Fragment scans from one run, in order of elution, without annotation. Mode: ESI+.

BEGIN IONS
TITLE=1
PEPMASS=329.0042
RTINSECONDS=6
329.0074 100
98.9843 99
252.9939 49
174.9917 44
251.0046 28
176.9885 15
269.1877 13
312.1542 9
255.1202 6
88.1109 6
162.9339 5
262.9743 4
260.9640 4
268.9207 2
END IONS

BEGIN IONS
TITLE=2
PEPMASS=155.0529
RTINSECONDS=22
113.9470 100
71.9374 27
69.9594 23
54.9367 7
138.0264 7
131.9577 7
114.0882 3
END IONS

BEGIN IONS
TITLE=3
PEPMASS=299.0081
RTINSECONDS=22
135.0025 100
299.0094 62
217.1034 26
217.0796 22
217.0037 9
130.9376 9
186.9987 8
221.0528 4
243.0692 2
217.0511 2
239.0906 2
END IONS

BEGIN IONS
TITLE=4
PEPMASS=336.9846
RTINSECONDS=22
254.9812 100
186.9943 77
268.9979 73
104.9932 51
336.9831 28
172.9773 22
173.0777 15
255.0558 7
90.9757 6
277.0999 4
177.0316 3
213.0403 2
END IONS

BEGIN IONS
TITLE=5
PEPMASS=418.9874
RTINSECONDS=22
268.9981 100
186.9942 92
418.9877 74
254.9816 68
104.9926 35
172.9808 14
255.0567 8
344.9802 8
337.1579 6
337.0660 5
404.9176 5
90.9777 4
322.9110 3
173.0804 3
337.1243 3
337.0401 3
285.1310 2
END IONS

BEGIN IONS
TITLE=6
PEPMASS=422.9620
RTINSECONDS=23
422.9630 100
186.9951 40
104.9936 26
258.9575 13
340.9572 7
268.9935 5
341.0456 5
344.9861 4
341.2026 4
254.9843 3
262.9777 3
341.1324 3
259.0068 2
340.9689 2
177.0114 2
259.1227 2
177.0440 1
341.0279 1
340.1216 1
341.0103 1
64.9790 1
END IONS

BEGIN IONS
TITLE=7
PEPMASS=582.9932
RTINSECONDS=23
582.9925 100
268.9979 98
433.0070 54
186.9948 45
500.9938 44
418.9920 31
254.9826 28
515.0018 19
351.0019 13
104.9918 7
522.9789 7
404.9062 6
172.9810 6
336.9883 6
299.0042 4
486.9203 4
380.9545 3
344.9790 3
322.9097 3
244.9604 3
341.0488 2
337.0181 2
134.9994 2
END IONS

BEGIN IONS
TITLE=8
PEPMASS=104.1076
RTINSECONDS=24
104.1046 100
60.0817 34
58.0661 24
59.0734 2
END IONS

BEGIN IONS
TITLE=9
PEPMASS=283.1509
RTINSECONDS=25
283.1518 100
163.0342 23
114.9626 19
201.1094 17
105.0280 14
171.0236 8
223.1014 8
164.9170 7
266.9970 6
223.1585 5
223.1446 4
62.9859 4
266.1712 3
265.1291 3
265.1744 3
251.0539 3
211.0579 3
181.9827 2
123.0817 2
265.1821 2
248.1762 2
102.9674 2
101.1115 2
227.0919 2
265.1398 1
133.1060 1
201.0685 1
100.1113 1
227.0813 1
223.0592 1
143.0833 1
121.1042 1
99.0781 1
96.9514 1
END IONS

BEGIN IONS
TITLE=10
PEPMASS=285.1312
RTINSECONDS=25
285.1282 100
202.9690 26
120.9654 13
268.1909 9
164.9196 7
212.1420 5
181.0157 4
203.0651 4
243.1326 3
105.0360 3
203.1057 3
267.1990 3
88.1145 3
200.0507 2
164.9960 2
157.0817 2
142.0878 2
135.0008 2
268.1285 2
267.1656 2
203.0453 2
165.0858 1
128.9524 1
165.0627 1
165.0740 1
114.0844 1
100.1106 1
END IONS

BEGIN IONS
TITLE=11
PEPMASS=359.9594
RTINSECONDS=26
163.0746 100
277.9568 78
359.9585 56
104.9918 38
278.1511 35
343.1545 27
105.0340 21
186.9996 20
214.9458 17
100.1114 15
246.9992 14
343.1656 12
343.2118 9
277.1214 8
262.9880 8
209.1971 7
343.0921 7
258.9579 7
128.9551 7
151.0754 6
247.0979 6
297.8958 4
246.9127 4
253.9223 2
END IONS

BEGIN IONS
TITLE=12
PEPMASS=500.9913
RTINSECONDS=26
388.1842 100
376.8543 29
387.1773 27
268.9972 18
105.0714 14
186.9924 13
396.9757 13
128.9539 13
500.9879 11
106.0747 11
121.0629 11
147.0610 9
314.9623 8
267.1240 6
440.9852 6
104.9913 6
314.9752 5
438.8258 5
438.9145 5
254.9839 5
456.9185 4
332.8632 4
115.0820 4
268.1181 3
268.1343 3
115.1262 2
440.9276 2
336.9727 2
332.8751 2
END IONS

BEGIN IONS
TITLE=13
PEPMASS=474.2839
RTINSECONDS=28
88.1133 100
88.0764 20
387.1779 12
END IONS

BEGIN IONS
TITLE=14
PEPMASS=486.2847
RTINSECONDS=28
486.2832 100
100.1132 45
387.1787 10
83.0873 4
105.0705 4
121.0657 1
267.1217 1
55.0577 1
END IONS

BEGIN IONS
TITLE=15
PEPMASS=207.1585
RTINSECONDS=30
73.0676 100
131.1092 74
161.1365 22
148.1099 11
137.0710 10
59.0484 7
END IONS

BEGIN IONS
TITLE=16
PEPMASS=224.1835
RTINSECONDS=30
207.1599 100
73.0660 66
131.1064 26
59.0519 14
89.0640 9
182.1316 8
123.0556 7
150.0244 7
140.0827 7
117.0921 7
182.1222 5
182.1660 5
57.0351 4
178.0700 4
165.1004 4
129.0680 3
124.0869 3
151.0926 3
182.0932 3
175.1331 3
164.1162 3
147.1008 3
141.1050 3
91.0548 2
END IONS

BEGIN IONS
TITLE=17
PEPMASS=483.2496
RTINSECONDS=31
97.0766 100
96.0463 10
378.9551 10
283.1831 6
362.9856 5
387.1751 3
360.9756 3
298.1613 3
297.1410 3
END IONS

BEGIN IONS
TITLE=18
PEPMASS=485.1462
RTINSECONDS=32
485.1471 100
425.1285 22
124.9923 7
185.0124 7
99.0927 7
424.9714 5
387.1909 4
425.1532 3
245.0461 3
221.0536 2
152.9892 2
97.0787 2
98.9757 1
365.0915 1
365.0839 1
98.1007 1
396.9455 1
380.9300 1
219.0302 1
320.9315 1
58.0690 1
424.8957 1
425.0491 1
305.0606 1
105.0730 1
194.9250 1
99.0589 1
290.9348 1
155.0062 1
263.0651 1
422.8739 1
422.9465 1
END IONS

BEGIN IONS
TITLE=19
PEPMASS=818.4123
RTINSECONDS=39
415.2100 100
432.2361 47
818.4127 35
387.1783 26
404.2034 12
119.0865 10
281.1387 6
267.1213 3
135.0801 3
295.1216 2
END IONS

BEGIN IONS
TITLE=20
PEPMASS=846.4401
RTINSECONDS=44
415.2113 100
846.4432 35
432.2374 33
119.0862 10
281.1426 5
135.0825 3
END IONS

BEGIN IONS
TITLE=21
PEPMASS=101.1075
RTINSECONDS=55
101.1102 100
59.0631 42
56.0605 12
55.0589 6
60.0449 5
84.0904 3
84.0987 3
60.0500 1
END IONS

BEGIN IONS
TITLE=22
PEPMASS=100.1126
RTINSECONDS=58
100.1144 100
55.0574 99
83.0878 93
53.0407 4
58.0664 4
59.0732 3
END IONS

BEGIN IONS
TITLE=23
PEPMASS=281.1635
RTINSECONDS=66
151.0272 100
150.0262 91
149.0237 65
281.1667 62
121.0292 17
206.0909 16
205.0785 14
57.0744 13
207.0938 11
239.1452 10
225.1021 10
84.0824 9
224.1026 7
98.9772 7
203.0542 5
137.0981 4
122.0302 4
263.2419 4
114.0678 4
207.0842 3
59.0651 3
58.0754 2
126.1073 2
END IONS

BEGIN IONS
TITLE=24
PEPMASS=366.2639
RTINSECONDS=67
88.1135 100
366.2613 31
279.0913 10
88.0772 6
END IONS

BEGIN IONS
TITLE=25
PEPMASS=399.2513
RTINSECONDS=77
399.2469 100
338.9684 23
299.1591 20
199.0731 18
256.9626 11
101.0946 3
232.9827 2
381.3105 2
98.9802 2
59.0610 2
382.3685 1
339.1521 1
143.0069 1
173.0859 1
234.8867 1
173.1018 1
343.1838 1
55.0664 1
55.0553 1
243.1053 1
129.0533 1
57.0715 1
180.9690 1
83.0864 1
END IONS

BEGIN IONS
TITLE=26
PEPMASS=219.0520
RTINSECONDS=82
98.9767 100
158.9951 36
159.0320 20
203.1432 9
54.9865 6
177.9755 4
202.1087 3
99.9821 3
145.1056 3
133.1016 3
END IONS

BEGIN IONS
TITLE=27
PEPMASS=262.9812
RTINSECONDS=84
262.9839 100
104.9939 30
143.0170 18
203.0372 17
82.9996 11
101.0106 11
203.0744 10
203.1092 10
162.0271 8
143.0555 7
98.9777 6
246.1879 6
179.0548 5
160.9913 4
142.0343 4
109.0657 3
137.0436 3
180.9815 2
162.0047 2
202.9739 1
143.0698 1
134.0987 1
101.9819 1
END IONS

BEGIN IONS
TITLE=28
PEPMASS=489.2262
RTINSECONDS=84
489.2302 100
105.0695 29
119.0457 8
368.8471 4
406.2506 3
100.1107 3
366.9291 3
121.0631 2
406.2748 2
392.3399 2
249.1098 1
131.0888 1
101.1172 1
89.0572 1
END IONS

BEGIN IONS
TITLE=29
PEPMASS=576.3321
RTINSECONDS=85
576.3318 100
88.1133 28
496.4228 7
452.8440 4
479.3889 4
88.0770 3
541.3621 1
479.4059 1
515.3466 1
283.1736 1
489.2341 1
END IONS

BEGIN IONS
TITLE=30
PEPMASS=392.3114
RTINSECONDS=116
392.3119 100
149.0238 44
262.1793 28
150.0251 20
276.1927 7
357.2723 7
271.9444 5
168.0343 5
167.0328 4
88.1145 4
262.1425 4
221.1778 4
280.1633 4
351.0000 4
331.9545 3
309.1521 3
207.1607 3
375.2101 3
293.1666 2
121.0254 2
178.1182 1
314.9250 1
305.1930 1
272.1264 1
122.0326 1
113.1277 1
374.3052 1
357.9409 1
351.1984 1
350.9709 1
309.1918 1
71.0889 1
267.1562 1
END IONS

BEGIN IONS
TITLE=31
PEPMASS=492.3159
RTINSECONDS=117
475.2966 100
363.1718 89
419.2363 59
307.1084 38
251.0491 24
433.2549 4
102.1272 3
457.3312 3
88.1135 3
433.2863 2
END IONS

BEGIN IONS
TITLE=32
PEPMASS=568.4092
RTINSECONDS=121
510.3541 100
568.4078 16
184.0727 10
492.3433 7
104.1073 2
END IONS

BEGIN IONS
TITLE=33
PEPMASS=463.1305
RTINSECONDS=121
281.0502 100
223.0626 94
371.1053 45
207.0319 33
445.1216 28
446.1165 26
342.0148 26
355.0816 24
297.0853 22
267.0012 17
355.0494 11
341.0211 11
403.1425 9
297.0641 9
149.0457 8
207.0154 7
250.9688 7
429.0816 6
334.2058 5
297.0787 5
364.2179 3
73.0491 3
END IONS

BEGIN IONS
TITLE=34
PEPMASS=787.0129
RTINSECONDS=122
532.3371 100
473.2614 25
787.0078 23
533.3397 11
474.2691 2
END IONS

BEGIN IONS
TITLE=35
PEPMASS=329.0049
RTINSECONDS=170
98.9862 100
329.0036 85
174.9900 50
252.9924 43
176.9897 38
251.0006 18
312.3257 13
80.9735 7
88.1188 6
269.1861 6
269.2139 4
255.1195 4
310.8412 4
222.8835 4
312.2464 4
310.8911 4
168.0808 3
162.9361 3
208.8679 3
88.1101 3
270.1387 2
270.1526 2
262.9770 2
102.1247 2
END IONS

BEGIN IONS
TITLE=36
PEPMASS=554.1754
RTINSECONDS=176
371.1007 100
355.0688 69
554.1746 27
223.0627 24
281.0504 20
266.9981 18
537.1487 9
207.0318 9
297.0818 6
519.1379 5
341.0183 3
445.1204 3
73.0483 2
429.0867 2
END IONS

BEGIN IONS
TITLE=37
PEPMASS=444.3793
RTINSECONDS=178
444.3752 100
59.0630 36
427.2985 23
427.3676 7
315.1839 7
185.1170 6
315.1676 4
399.2528 3
329.2902 2
409.2459 2
165.0937 2
102.1314 1
88.1071 1
END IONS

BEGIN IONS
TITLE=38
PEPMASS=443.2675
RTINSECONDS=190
443.2624 100
309.2090 86
383.2456 11
END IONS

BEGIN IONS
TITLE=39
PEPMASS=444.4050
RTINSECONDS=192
310.2125 100
100.1130 77
309.2082 41
59.0627 17
384.2501 16
427.3018 12
315.1785 6
366.2381 6
311.2953 5
83.0872 5
383.2508 5
191.0246 3
409.2288 2
END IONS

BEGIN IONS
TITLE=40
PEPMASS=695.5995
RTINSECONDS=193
351.3079 100
695.5975 36
580.5344 15
END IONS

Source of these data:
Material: lipid standards
Method: positive mode
Run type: standard
Data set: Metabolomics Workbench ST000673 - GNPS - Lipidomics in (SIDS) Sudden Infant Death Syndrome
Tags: Metabolomics Workbench, ST000673, MS analysis
Accession: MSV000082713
